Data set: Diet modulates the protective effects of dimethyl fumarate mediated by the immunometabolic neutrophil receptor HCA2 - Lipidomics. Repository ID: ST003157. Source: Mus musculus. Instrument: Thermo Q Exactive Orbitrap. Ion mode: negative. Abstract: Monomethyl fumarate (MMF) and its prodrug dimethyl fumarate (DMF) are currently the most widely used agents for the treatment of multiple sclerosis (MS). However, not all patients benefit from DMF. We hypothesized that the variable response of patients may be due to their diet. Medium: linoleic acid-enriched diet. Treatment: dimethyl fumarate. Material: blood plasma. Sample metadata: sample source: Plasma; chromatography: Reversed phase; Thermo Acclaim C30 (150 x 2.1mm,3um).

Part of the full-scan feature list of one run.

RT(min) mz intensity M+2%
17.25 706.639 2.7e5 -
17.25 660.633 1.5e5 -
17.25 723.630 9.9e4 -
17.25 696.611 9.8e4 -
17.25 882.708 5.5e4 -
17.28 844.647 7.7e4 -
17.28 772.626 5.1e4 -
17.30 652.628 1.1e5 -
17.30 952.743 5.8e4 -
17.30 1034.760 5.2e4 -
17.30 668.570 4.2e4 -
17.34 914.689 5.1e5 19
17.34 1165.770 1.2e5 -
17.34 824.701 1.0e5 -
17.34 872.718 7.0e4 -
17.34 1050.665 6.5e4 -
17.34 863.716 6.0e4 -
17.34 1139.753 5.2e4 -
17.34 777.643 5.0e4 -
17.34 756.593 4.0e4 -
17.36 984.746 8.3e5 -
17.36 677.553 3.8e5 15
17.36 858.709 2.0e5 -
17.36 756.675 1.6e5 20
17.36 1052.732 1.5e5 -
17.36 555.480 1.3e5 -
17.36 808.626 1.1e5 -
17.36 982.677 1.0e5 22
17.36 960.827 1.0e5 40
17.36 722.669 9.1e4 -
17.36 828.545 8.8e4 100
17.36 1120.719 8.6e4 -
17.36 794.555 7.5e4 -
17.36 1188.702 6.1e4 -
17.36 826.625 6.0e4 -
17.36 768.674 5.1e4 -
17.36 746.566 4.8e4 -
17.36 1392.668 4.8e4 -
17.36 1256.689 4.6e4 -
17.36 848.623 4.3e4 -
17.40 780.635 1.9e5 16
17.40 726.663 1.1e5 -
17.40 812.700 7.9e4 -
17.40 765.560 7.0e4 -
17.40 836.657 6.5e4 -
17.40 764.680 6.1e4 -
17.40 789.674 5.2e4 -
17.40 1024.846 5.2e4 -
17.40 832.547 3.9e4 -
17.43 779.539 2.1e5 -
17.43 796.521 1.4e5 90
17.43 769.510 1.2e5 36
17.43 762.529 1.1e5 -
17.43 928.799 8.6e4 -
17.43 1166.774 8.4e4 -
17.43 762.561 8.1e4 -
17.43 766.566 6.3e4 -
17.43 714.543 5.9e4 93
17.43 764.560 5.1e4 -
17.43 1118.652 4.9e4 -
17.43 978.759 4.6e4 -
17.43 758.648 4.3e4 -
17.43 1146.735 3.9e4 -
17.43 1084.775 3.9e4 -
17.45 1010.762 4.1e5 -
17.45 724.649 1.8e5 -
17.45 738.665 1.4e5 -
17.45 748.610 1.0e5 -
17.45 1078.747 8.4e4 -
17.45 794.595 7.2e4 -
17.45 1072.760 4.4e4 -
17.48 664.628 1.5e5 -
17.48 696.654 1.3e5 -
17.48 710.634 9.2e4 -
17.48 742.660 6.0e4 -
17.51 941.699 3.2e5 18
17.51 1009.687 1.6e5 19
17.51 1077.674 1.2e5 -
17.51 813.689 1.1e5 -
17.51 1000.768 6.7e4 -
17.51 1037.782 5.3e4 -
17.51 902.734 4.1e4 -
17.55 852.615 7.9e4 -
17.59 870.709 6.7e5 17
17.59 784.627 3.5e5 -
17.59 824.703 2.3e5 20
17.59 974.755 8.2e4 -
17.59 887.694 7.1e4 -
17.59 920.603 3.9e4 -
17.63 394.892 1.9e5 -
17.63 472.836 9.7e4 -
17.63 408.908 9.4e4 -
17.63 940.706 8.3e4 -
17.63 1036.777 7.9e4 -
17.63 540.824 7.3e4 -
17.63 902.690 7.2e4 -
17.63 983.785 6.8e4 -
17.63 486.851 6.8e4 -
17.63 462.880 6.3e4 -
17.63 476.896 4.5e4 -
17.63 863.682 4.4e4 -
17.63 676.799 3.8e4 -
17.63 988.593 3.7e4 -
17.67 986.763 8.1e5 -
17.67 361.165 7.9e5 -
17.67 452.925 3.7e5 -
17.67 1028.735 2.6e5 23
17.67 1123.787 2.1e5 34
17.67 293.177 2.0e5 -
17.67 378.155 2.0e5 -
17.67 466.940 1.5e5 -
17.67 812.658 1.4e5 -
17.67 311.170 1.4e5 -
17.67 1096.722 1.3e5 25
17.67 1191.786 1.3e5 -
17.67 900.712 1.2e5 -
17.67 315.043 1.2e5 -
17.67 678.644 1.2e5 -
17.67 1164.709 1.1e5 -
17.67 339.201 1.1e5 -
17.67 521.916 9.3e4 -
17.67 530.868 9.3e4 -
17.67 1232.695 9.1e4 -
17.67 1122.736 8.7e4 -
17.67 1300.684 7.1e4 -
17.67 544.884 6.7e4 -
17.67 818.632 5.9e4 -
17.67 1326.700 5.8e4 -
17.67 1060.777 5.7e4 -
17.67 311.203 5.3e4 -
17.67 514.896 5.0e4 -
17.67 548.944 4.7e4 -
17.67 582.884 4.7e4 -
17.67 554.840 4.6e4 -
17.67 1213.769 4.4e4 -
17.67 608.812 4.4e4 -
17.67 1173.805 4.4e4 -
17.67 353.202 4.4e4 -
17.67 405.191 3.8e4 -
17.67 1009.752 3.7e4 -
17.70 384.937 1.7e5 -
17.70 1054.749 1.7e5 -
17.70 316.949 1.7e5 -
17.70 510.884 1.7e5 -
17.70 1048.765 1.3e5 -
17.70 1190.725 8.7e4 -
17.70 626.363 7.8e4 -
17.70 1258.712 6.7e4 -
17.70 477.470 6.5e4 -
17.70 545.458 6.2e4 -
17.70 512.881 5.8e4 -
17.70 496.951 5.7e4 -
17.70 1009.803 5.5e4 -
17.70 524.900 4.9e4 -
17.70 603.920 4.7e4 -
17.70 442.896 4.7e4 -
17.70 1070.745 4.5e4 -
17.70 1394.686 4.0e4 -
17.70 858.684 4.0e4 -
17.70 398.953 3.9e4 -
17.70 562.901 3.8e4 -
17.75 438.100 1.2e5 -
17.75 834.647 6.0e4 -
17.75 726.289 5.1e4 -
17.75 326.905 4.7e4 -
17.75 922.621 4.2e4 -
17.79 982.800 1.5e5 -
17.79 1149.803 1.4e5 -
17.79 854.632 8.2e4 -
17.83 682.640 8.3e5 12
17.83 636.634 4.1e5 -
17.83 786.643 3.7e5 14
17.83 699.631 1.8e5 -
17.83 672.612 1.7e5 -
17.83 720.656 9.4e4 -
17.83 652.629 7.1e4 -
17.83 1038.864 5.5e4 -
17.83 936.748 5.2e4 -
17.83 674.650 4.1e4 -
17.83 781.558 3.9e4 -
17.83 990.609 3.8e4 -
17.86 1008.817 4.7e4 -
17.90 666.645 1.5e5 -
17.93 736.687 1.7e5 -
17.93 782.692 9.8e4 -
17.96 680.659 4.2e5 12
17.96 726.665 4.1e5 13
17.96 874.694 2.3e5 17
17.96 716.636 1.2e5 39
17.96 836.659 8.8e4 -
17.96 743.655 7.2e4 -
17.96 752.681 5.1e4 -
17.96 942.680 4.7e4 -
18.00 793.555 4.6e5 -
18.00 738.664 3.4e5 16
18.00 783.526 2.8e5 34
18.00 762.625 2.7e5 -
18.00 708.653 2.6e5 -
18.00 812.535 2.5e5 47
18.00 710.669 2.5e5 -
